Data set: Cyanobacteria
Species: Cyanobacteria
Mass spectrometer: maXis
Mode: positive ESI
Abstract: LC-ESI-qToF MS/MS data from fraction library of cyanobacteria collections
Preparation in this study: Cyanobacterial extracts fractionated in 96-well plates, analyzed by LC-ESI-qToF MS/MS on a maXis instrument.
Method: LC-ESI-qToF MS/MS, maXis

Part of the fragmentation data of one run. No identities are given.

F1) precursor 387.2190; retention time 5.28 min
387.2203 100
233.0691 7
277.0876 7
226.0952 6
321.1217 5
365.7049 5
385.2194 5
369.1629 5
177.1092 5
155.0977 5
229.1099 5
329.2299 4
123.0563 4
227.1319 4
307.0767 4
63.9888 4
189.0439 4
299.1037 4
320.0353 4
327.1854 4
384.2434 4
385.3249 4
119.8669 4
174.0703 4
262.1249 4
365.2092 4
379.7426 4
169.0862 4
259.2230 4
144.0809 4
232.1325 4
243.1193 4
271.1269 4
151.1022 4
160.0585 4
212.1522 4

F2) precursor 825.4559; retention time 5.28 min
757.4689 100
758.4741 57
825.4527 16
759.4625 13
779.4377 10
363.7753 8
693.9509 7
468.1280 7
734.1877 7
751.1868 7
758.2983 7
309.1800 7
458.2843 7
620.8699 7
275.2408 7
439.2359 7
633.2251 7
823.4514 7
690.2646 6
760.4891 6
481.2323 6
490.1939 6
697.7733 6
132.9858 6
515.3672 6
598.3148 6
801.5132 6
282.1435 6
226.9549 6
267.1499 6
272.8700 6
313.2072 6
580.1493 6
293.1987 5
515.3311 5
615.4018 5

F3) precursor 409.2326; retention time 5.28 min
409.2335 100
407.3150 87
196.0804 55
271.1663 53
149.0540 52
61.0267 50
377.1562 50
188.0976 46
225.1266 46
334.2325 46
345.1878 46
239.1196 45
371.1491 45
406.7195 44
407.2632 44
327.6572 42
363.2630 41
137.0701 41
138.0553 39
332.9202 39
350.8896 39
363.2250 39
370.7440 38
240.1055 37
404.6669 36
283.1708 35
355.1302 35

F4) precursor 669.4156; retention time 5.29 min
669.4174 100
649.4351 2
665.4619 1
371.1614 1
666.4608 1
260.1208 1
499.2687 1
200.1028 1
214.1162 1
168.0446 1
281.1978 1
181.9412 1
199.0990 1
216.1042 1
487.1882 1
656.5904 1
155.0667 1
163.1451 1
232.0898 1
311.1145 1
552.3865 1
597.1803 1
192.9158 1
227.1196 1
638.3132 1
160.9913 1
531.2429 1
648.4272 1
250.2175 1
350.1551 1
456.2748 1
513.2316 1
527.6614 1
586.3735 1
247.1447 1
368.1841 1

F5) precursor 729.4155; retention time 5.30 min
729.4179 100
727.3463 2
661.2653 2
652.7404 2
387.7193 2
457.1000 2
149.0903 2
443.1484 2
593.8581 2
692.3572 2
324.1141 2
527.2043 2
655.8715 2
685.3772 2
419.2528 2
649.1248 2
246.1101 2
295.1955 2
484.2667 2
484.2317 2
691.1898 2
584.7167 2
678.7868 2
314.7622 2
337.2153 2
395.2092 2
713.9534 2
674.9653 1
272.2322 1
343.2287 1
597.3116 1
637.0266 1
657.2668 1
450.2492 1
727.1916 1
341.2110 1

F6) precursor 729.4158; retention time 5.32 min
729.4166 100
685.3780 4
277.2186 4
337.1832 3
321.1181 3
469.1527 3
447.6975 3
536.6373 3
233.1157 3
529.1664 3
550.0357 3
331.1462 2
365.1996 2
727.4131 2
293.1267 2
376.1589 2
208.1442 2
233.0671 2
416.0887 2
439.2643 2
582.3941 2
726.3231 2
708.3057 2
293.0960 2
722.3591 2
381.0930 2
567.4332 2
608.4242 2
611.2160 2
686.3714 2
313.0552 2
619.2432 2
687.3925 2
692.3359 2
635.9366 2
312.1684 2

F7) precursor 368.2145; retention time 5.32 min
368.2139 100
365.7089 39
366.2082 26
365.2050 11
106.0471 10
331.0796 8
191.0487 7
189.0539 7
240.1082 7
152.0601 6
326.0123 6
366.7122 6
359.2034 6
218.0983 5
232.0866 5
200.0986 5
277.0862 5
146.0678 5
237.0677 5
263.1060 5
233.0718 5
366.6693 5
293.2076 5
215.1776 5
320.2592 5
348.1652 5
365.0019 5
235.9871 5
300.1575 5
196.0773 4
303.2066 4
123.0406 4
285.1196 4
366.1180 4

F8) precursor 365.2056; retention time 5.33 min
365.2057 100
262.1212 7
277.0928 7
277.1538 6
303.1083 6
114.0319 6
363.2434 6
240.1143 6
327.2014 6
93.0698 6
189.0406 6
263.0242 6
333.6864 6
146.0173 5
287.1565 5
106.0478 5
218.0938 5
137.0582 5
161.1302 5
363.1795 5
133.0636 5
202.1039 5
283.1201 5
329.1138 5
355.1897 5
228.1044 5
245.1180 5
251.0460 5
327.1273 5
350.2704 5
362.3487 5
59.9476 4
261.2175 4
310.1987 4
325.1395 4
201.1204 4

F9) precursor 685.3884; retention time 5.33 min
685.3905 100
321.1232 4
553.6453 4
491.2557 3
233.2038 3
513.1998 3
149.0975 3
273.1754 3
623.3759 3
647.3964 3
510.3946 2
576.2860 2
582.7064 2
170.0813 2
248.0214 2
408.1945 2
165.0880 2
536.1718 2
448.2241 2
497.5666 2
559.3171 2
568.2490 2
390.2589 2
285.1398 2
321.2394 2
357.2144 2
384.2584 2
539.3010 2
671.4274 2
267.0909 2
458.1046 2
496.3198 2
502.2392 2
683.2211 2
683.2828 2

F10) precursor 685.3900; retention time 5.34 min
685.3903 100
321.1175 3
335.1899 2
412.2732 2
518.1765 2
656.8455 2
514.3054 2
670.2267 2
147.0776 2
300.1542 2
312.1405 2
683.3607 2
288.0545 2
592.5202 2
263.1083 2
651.1854 2
177.1302 2
667.8020 2
201.1347 2
347.3741 2
503.2123 2
373.0004 2
463.0298 2
600.1072 2
287.2005 2
262.9695 1
293.2086 1
342.3370 1
386.6736 1
505.2191 1
606.2664 1
650.3679 1
137.0910 1
411.2474 1
598.2071 1
253.9813 1

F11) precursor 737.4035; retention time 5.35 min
669.4165 100
670.4156 32
671.4177 10
175.0944 10
737.4048 10
734.4243 7
177.1090 7
635.4301 7
161.8233 7
487.7551 7
435.2899 6
453.6724 6
546.3685 6
420.1343 6
629.4686 6
356.0607 6
691.4097 6
399.2953 6
197.9772 5
265.1559 5
349.2916 5
511.3396 5
598.2509 5
669.5549 5
502.8418 5
506.1455 5
685.6804 5
231.9382 5
233.1857 5
596.1448 5
296.0408 5
470.2746 5
512.1366 5
547.2808 5
626.7700 5
324.2073 5

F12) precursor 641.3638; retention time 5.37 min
641.3648 100
371.1584 7
553.1999 6
309.1622 6
639.2006 5
327.1801 5
454.3511 4
492.2197 4
596.3961 4
307.1414 4
583.3605 4
214.1076 4
491.2296 4
479.2474 4
508.2165 4
532.6248 4
305.1125 3
219.1373 3
294.2082 3
321.1755 3
596.4366 3
253.2143 3
263.1439 3
255.1086 3
366.2226 3
527.3096 3
183.1190 3
331.1718 3
397.2379 3
455.1787 3
621.4150 3
271.2218 3
597.3245 3
602.2643 3
316.2153 3
343.1514 3

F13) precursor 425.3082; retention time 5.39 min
309.1729 100
425.3073 86
290.2003 72
299.2046 56
327.1812 53
253.2139 25
235.2020 22
310.1749 20
416.3041 20
416.8010 19
299.7066 18
291.1624 17
290.7010 16
328.1842 15
407.2993 13
345.1911 12
109.0985 11
279.1630 8
225.2174 8
417.3057 8
137.1352 7
254.2205 7
217.1921 7
137.0950 7
123.1139 7
297.1686 7
246.1588 7
155.0908 6
148.9980 6
367.2453 6
292.1700 6
154.0769 5
265.1721 5
157.0833 5
257.1600 5
181.0483 5

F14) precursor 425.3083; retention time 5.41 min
309.1717 100
425.3067 76
416.3023 71
299.2041 64
327.1832 61
290.1971 61
290.6992 33
299.7061 32
328.1805 24
235.2030 21
253.2118 20
291.1580 17
310.1736 16
416.8049 15
292.1630 11
407.2928 11
207.2069 10
254.2202 9
225.2170 9
157.0783 8
291.2003 8
271.2197 8
235.0991 8
218.1983 8
147.1114 8
247.1708 8
109.0983 7
151.1118 7
297.1686 7
208.2143 7
253.1647 7
417.3092 7
197.1519 6
169.0162 6
182.1083 6
311.1834 6

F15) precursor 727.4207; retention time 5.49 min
727.4264 100
133.9885 10
512.2591 10
185.0420 9
293.1989 9
303.1380 9
280.2579 9
325.0793 9
302.1685 9
315.1619 9
226.2241 8
682.3292 8
227.2010 8
413.1312 8
451.2093 8
452.0637 8
536.0025 8
584.7900 8
255.9904 8
413.2485 8
509.1421 8
389.2107 8
451.1543 8
602.8809 8
629.2386 8
562.0189 8
643.0450 8
706.6715 8
322.8618 7
455.3154 7
493.2352 7
530.8311 7
177.0696 7
207.1552 7
571.4907 7
714.3165 7

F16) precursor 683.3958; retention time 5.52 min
683.3979 100
361.2298 14
163.0768 11
329.1436 11
680.9420 10
374.2785 10
188.0623 10
384.2126 9
601.2791 9
626.3677 9
650.3387 9
150.0887 9
222.2186 9
353.1903 9
391.7949 9
552.3175 9
641.3000 9
260.1245 9
417.3697 9
184.0741 9
304.1994 9
466.2184 9
608.3718 9
434.8258 8
134.0968 8
229.1463 8
400.2632 8
413.2527 8
417.1786 8
667.3713 8
359.2307 8
423.2537 8
443.1787 8
612.7933 8
637.1384 8
277.9470 8

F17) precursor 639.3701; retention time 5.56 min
639.3676 100
612.9507 12
538.9418 11
512.2275 11
563.0196 11
431.2885 10
380.2589 10
428.1981 10
492.1793 10
636.8723 10
163.0666 10
389.7134 10
539.2700 10
617.8685 10
295.1379 10
226.9449 9
120.0872 9
280.1213 9
414.0621 9
418.0501 9
399.9565 9
408.2783 9
541.2361 9
200.0159 8
496.7334 8
559.7751 8
569.3373 8
173.0772 8
321.2402 8
538.2628 8
541.2963 8
636.1489 8
286.1361 8
463.2619 8
512.3132 8
585.3533 8

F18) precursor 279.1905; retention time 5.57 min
279.1910 100
143.9973 14
277.1329 12
149.0237 11
240.0640 8
119.0144 7
175.0837 7
123.1148 6
235.1631 6
153.0340 6
258.0615 6
176.9691 5
222.1475 5
238.0470 5
112.1000 5
120.0829 5

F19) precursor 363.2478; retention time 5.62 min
363.2487 100
361.2322 42
177.0007 11
265.2730 7
282.9016 7
213.0694 7
294.2051 6
157.0960 6
303.1518 6
126.0244 6
288.1732 6
158.9601 6
275.1236 6
163.1454 6
204.0131 6
281.1549 6
324.1792 6
179.0935 5
361.7436 5
352.2220 5
195.0896 5
361.1408 5
361.3017 5
285.3017 5
287.2023 5
327.2180 5
261.1334 5
317.2181 5
141.0248 5
319.1673 5
343.1777 5
347.2307 5
215.1459 5
226.9481 4
260.0313 4
342.9012 4

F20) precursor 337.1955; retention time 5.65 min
337.1975 100
335.3544 7
335.2122 7
295.1584 5
239.1689 5
234.1658 5
335.1794 5
335.2487 5
258.2897 5
308.1870 5
112.1231 4
287.1301 4
142.0358 4
233.1800 4
257.9716 4
313.1792 4
153.1545 4
216.0899 4
279.2624 4
239.1997 4
286.1798 4
272.2490 4
275.9958 4
293.2165 4
115.9702 4
121.0246 4
153.1348 4
312.2007 4
322.2719 4
279.1878 3
329.2228 3
133.0731 3
231.1087 3
294.2085 3
232.1083 3
335.0576 3

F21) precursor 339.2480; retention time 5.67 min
339.2502 100
337.1968 52
323.2543 3
305.2480 3
281.2415 2
293.2103 2
324.2511 2
207.1336 2
335.7339 2
256.2294 1
279.2757 1
259.2792 1
280.1948 1
155.0795 1
208.1420 1
291.1952 1
323.2471 1
219.1319 1
253.2201 1
337.3697 1
300.7173 1
306.2407 1
199.1107 1
323.1983 1
261.0789 1
337.1284 1
133.1008 1
248.1758 1
321.2547 1
231.8266 1
288.8226 1
284.2205 1

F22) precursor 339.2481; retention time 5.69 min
339.2502 100
337.1956 30
337.2520 5
281.1695 3
155.1440 3
285.1508 3
329.0969 3
282.9336 3
258.1063 3
323.2593 3
106.9986 3
107.1407 3
166.1336 3
275.2164 3
337.0811 3
223.0522 3
281.2421 3
330.1521 3
273.1698 3
308.1211 3
269.2136 3
310.1017 3
337.1568 3
203.1387 2
295.1930 2
319.7298 2
272.8935 2
276.2840 2
132.9126 2
180.9819 2
127.1144 2
215.9527 2
299.1628 2
270.9964 2
296.8813 2
278.2460 2

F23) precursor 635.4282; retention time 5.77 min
635.4338 100
633.3408 25
362.9196 15
344.1296 14
596.7097 13
558.1657 13
448.1830 12
285.1505 11
405.2199 11
203.0647 11
361.2328 10
514.7261 10
602.2847 10
605.2729 10
399.2363 10
170.1076 10
389.2892 10
409.3452 10
214.1195 9
411.2145 9
604.2695 9
241.2141 9
385.1806 9
334.1927 9
482.2418 9
219.0993 9
592.7150 9
440.2295 8
441.3118 8
465.2046 8
514.9113 8
618.3683 8
329.1074 8
330.2168 8
331.2013 8
378.1079 8

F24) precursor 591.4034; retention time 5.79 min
591.4085 100
423.2111 17
197.0041 14
321.2008 12
105.0310 11
144.1046 11
542.3431 10
589.8303 10
243.9233 10
427.1812 10
516.2081 10
582.3904 10
385.2059 10
537.3225 10
262.1506 10
311.1711 9
490.1499 9
589.2745 9
556.3753 9
589.4241 9
446.1835 9
472.8728 9
133.0845 9
282.9833 9
313.2002 9
395.7006 9
521.1990 9
588.2936 9
173.0805 8
356.9104 8
433.2456 8
463.3602 8
516.7192 8
556.1875 8
563.2791 8
589.3355 8

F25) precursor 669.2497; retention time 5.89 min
669.2557 100
569.2376 26
523.1907 16
373.1709 15
625.2732 15
568.2322 14
105.0700 13
129.1150 12
297.2211 11
586.4575 11
401.9379 11
399.7582 11
540.2367 11
226.1317 10
600.1141 10
552.1686 10
261.1435 10
435.7982 10
492.7985 10
525.2236 10
667.5163 10
619.3052 10
195.0205 10
608.2549 10
129.9850 9
281.2122 9
293.0802 9
496.2686 9
514.2079 9
630.7649 9
640.4041 9
185.0911 9
340.7748 9
405.2527 9
479.9202 9
507.1946 9

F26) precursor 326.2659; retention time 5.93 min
268.2258 100
326.2662 62
285.2783 20
222.2188 15
324.2521 10
133.0410 10
210.1856 9
308.2573 9
220.1996 8
108.0779 8
227.2011 8
268.2573 8
126.0886 7
218.1987 7
286.3062 7
166.1539 7
211.1881 7
250.0906 7
282.0601 7
313.7995 7
209.8971 7
242.8801 7
220.1730 6
222.8064 6
234.8974 6
269.2265 6
307.2165 6
270.2316 5

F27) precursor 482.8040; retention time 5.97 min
481.2709 100
411.7245 60
401.3109 58
291.2379 50
482.8059 47
423.3149 43
452.2879 42
254.0895 41
354.2870 40
249.1172 39
188.1032 39
189.0927 39
289.1878 39
411.2202 39
133.0818 38
213.0900 38
335.2633 38
232.1387 36
416.1383 36
474.8014 36
216.1748 35
474.2980 35
254.1466 34
250.1801 34
310.3132 34
444.2518 34
248.2164 33
311.1993 32
396.3741 32
475.7990 32
256.2196 31
263.1410 31
375.1336 31
408.1017 31
463.2876 31
247.2014 30

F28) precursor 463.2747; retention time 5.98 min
463.2742 100
452.2895 16
460.3894 12
298.1617 11
165.0972 9
188.0651 9
188.1060 9
441.2535 9
147.0803 9
221.1387 9
437.6985 9
461.3039 9
355.7160 8
326.2361 8
439.2531 8
460.2581 8
243.1440 8
389.2123 8
121.0604 7
225.2314 7
376.0789 7
141.1596 7
179.1306 7
265.1630 7
268.1531 7
400.2837 7
431.2722 7
461.2552 7
386.8467 7
460.7718 7
219.0670 7
323.2304 7
109.0963 7
125.1301 7
232.1358 7
276.1565 7

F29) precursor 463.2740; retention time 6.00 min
463.2768 100
461.4193 7
235.1964 7
461.2761 6
233.1314 6
351.2702 6
265.1207 6
455.2686 6
455.3451 6
380.2046 6
307.1606 5
354.3020 5
327.1748 5
283.0839 5
338.1523 5
460.2738 5
121.0619 5
177.1040 5
256.1560 5
95.0485 5
389.2328 5
443.1367 5
137.1052 5
299.1659 5
85.1029 5
291.2392 5
346.2263 5
392.2519 5
373.7061 5
387.1737 5
401.1311 5
426.3261 5
388.2336 4
422.1855 4

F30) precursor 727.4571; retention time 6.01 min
727.4536 100
725.4214 9
378.2511 9
461.1994 8
464.6853 7
265.1077 7
333.2111 7
274.1638 6
326.1676 6
420.3146 6
510.2789 6
401.2312 6
598.7048 6
133.0846 6
206.1566 6
353.1191 6
604.7247 6
313.1194 6
367.1734 6
375.1956 6
573.1859 6
633.2105 6
248.2133 6
380.2201 6
333.1130 6
471.2470 6
495.9441 6
207.1122 5
332.2018 5
597.2836 5
685.3793 5
707.4071 5
665.3981 5
665.8706 5
694.4444 5
185.1043 5

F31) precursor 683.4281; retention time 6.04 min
683.4318 100
679.9852 13
287.1465 11
482.1766 11
530.7842 10
302.0987 9
525.7795 9
343.6787 9
418.2150 9
150.1249 9
166.0843 9
109.0898 8
113.0458 8
207.0288 8
375.2410 8
483.1680 8
490.2859 8
614.3864 8
645.9189 8
158.0977 8
371.1767 8
566.2820 8
621.4000 8
667.6990 8
229.1760 8
239.1870 8
214.1308 8
536.3795 8
200.0972 7
325.1721 7
411.2473 7
461.2669 7
480.2935 7
503.2971 7
508.2702 7
544.7832 7

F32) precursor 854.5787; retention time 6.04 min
854.5798 100
291.2292 45
165.0906 38
292.2270 34
610.6555 33
291.1299 32
837.5547 32
147.0800 31
347.1522 31
440.2455 31
725.7336 31
729.2606 31
321.6714 30
512.3212 28
318.2429 27
395.1578 27
226.9517 27
490.2154 26
502.1815 26
727.7833 26
220.1844 26
402.9307 26
439.1520 26
200.0268 25
493.0133 25
751.3333 25
797.3873 25
148.0834 24
209.1153 24
450.8196 24
487.2497 24
851.4286 24
608.2773 23
764.3022 23
121.0616 23
303.1929 23

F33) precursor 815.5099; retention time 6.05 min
815.5115 100
812.5483 4
811.5634 3
811.6078 2
729.3926 2
415.1026 2
508.8084 2
257.1374 2
762.6024 2
194.1229 2
294.2625 2
766.4382 2
577.2324 2
448.2619 2
128.9698 2
394.9202 2
181.0803 2
221.1333 2
512.2488 2
541.8553 2
666.2953 2
743.3289 2
808.3727 2
262.1050 2
392.7832 2
722.2466 2
813.4885 2
379.8195 2
382.2750 2
530.7150 2
634.1659 2
747.3826 2
225.1202 1
405.1548 1
421.2280 1
562.2439 1

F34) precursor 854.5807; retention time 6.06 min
854.5728 100
226.9515 46
848.9345 34
455.1656 32
845.4933 30
652.3942 30
184.9982 28
446.7251 28
144.9418 27
473.2268 27
303.1695 26
315.1894 26
371.1573 26
787.5200 26
540.1517 25
851.5055 25
466.9049 25
337.0031 24
350.1772 24
650.3724 24
336.3969 24
410.0491 24
417.2749 24
444.1878 24
836.5005 24
223.1476 23
289.2548 23
329.2401 23
425.0438 23
772.2957 23
838.4705 23
147.0813 22
417.1530 22
629.2684 22
774.0390 22
801.9119 22

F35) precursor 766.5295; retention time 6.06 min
766.5213 100
519.2231 22
152.0723 21
616.3787 21
762.4398 20
538.7233 20
756.8914 19
380.2153 19
149.1291 19
686.3732 19
147.1113 18
553.3314 18
606.2413 18
247.2004 18
248.2158 18
249.2139 18
372.1626 18
725.1594 18
165.0905 17
219.1164 17
278.8795 17
489.7436 17
629.0987 17
740.0766 17
422.2581 17
455.8240 17
651.0273 17
763.8011 17
264.0678 16
344.9933 16
745.3435 16
749.4877 16
147.0750 15
413.3890 15
478.1538 15
671.3138 15

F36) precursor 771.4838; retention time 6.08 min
771.4843 100
768.5433 5
767.5192 3
513.3396 2
651.3932 2
616.7939 2
749.9532 2
765.3532 2
227.1465 2
450.2323 2
769.8010 2
135.0038 2
275.1032 2
475.2294 2
368.1801 2
712.0610 2
711.3124 2
177.1275 2
632.8535 2
110.0356 2
441.8880 2
523.9507 2
672.9240 2
765.8959 2
263.1953 2
577.8160 2
667.4107 2
313.2807 1
371.2570 1
215.1133 1
485.1604 1
765.7332 1
227.9482 1
330.2197 1
375.1598 1
512.4156 1

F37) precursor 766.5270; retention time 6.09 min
766.5294 100
749.5074 26
524.9261 18
247.2225 15
177.1077 15
273.2148 13
683.2274 13
513.1277 13
750.4901 13
226.9576 12
591.4496 12
758.7325 12
580.7430 12
291.2151 11
387.2372 11
628.3652 11
237.1565 11
287.3083 11
448.8859 11
658.7900 11
737.3611 11
614.2213 10
165.0854 10
724.0988 10
220.9410 10
244.9124 10
536.4760 10
107.0806 10
133.9790 10
762.1629 9
311.2408 9
505.2501 9
698.3453 9
133.0842 9
178.1302 9
210.1072 9

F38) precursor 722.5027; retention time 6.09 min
722.5002 100
247.2088 26
147.0784 16
166.1279 16
197.1211 15
379.1721 15
291.2342 14
708.4911 14
482.6516 14
558.3431 14
104.0621 13
289.2616 13
363.2927 13
636.8856 13
242.1232 13
292.2456 13
497.2469 13
706.4688 13
718.9876 13
229.0945 13
320.2520 13
343.2802 13
405.2591 13
719.3932 13
105.0716 12
231.1143 12
549.6763 12
666.2491 12
683.3262 12
707.5167 12
191.1450 12
291.1672 12
531.4123 12
630.4224 12
641.2479 12
719.8151 12

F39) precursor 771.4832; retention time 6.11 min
771.4858 100
767.5286 2
768.5347 2
283.1575 1
580.1783 1
566.9034 1
659.2461 1
175.1072 1
583.7842 1
362.9256 1
748.8099 1
488.2790 1
537.9440 1
410.1790 1
592.5016 1
758.9643 1
271.1586 1
548.6886 1
593.8881 1
426.2652 1
716.3657 1
722.0717 1
751.4944 1
292.2318 1
228.0808 1
256.1431 1
340.2012 1
522.2128 1
769.4209 1
157.1010 1
765.3438 1
767.8235 1
133.0800 1
293.2159 1
452.3217 1
533.4019 1

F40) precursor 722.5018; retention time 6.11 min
722.5030 100
133.0815 27
177.1087 23
588.3183 20
310.2940 17
204.1496 17
165.0908 16
251.1348 15
482.2110 14
253.2146 14
434.1741 14
606.2721 14
637.9471 14
719.4758 14
610.1892 13
718.3967 13
283.1474 13
506.3791 13
547.9849 13
568.2690 13
635.3708 13
663.3408 13
161.1128 13
211.1215 13
226.9490 12
289.2588 12
544.2638 12
678.8552 12
301.1727 12
549.3042 12
587.3966 12
720.4360 12
147.1043 12
271.1107 12
406.2622 12
551.3119 12
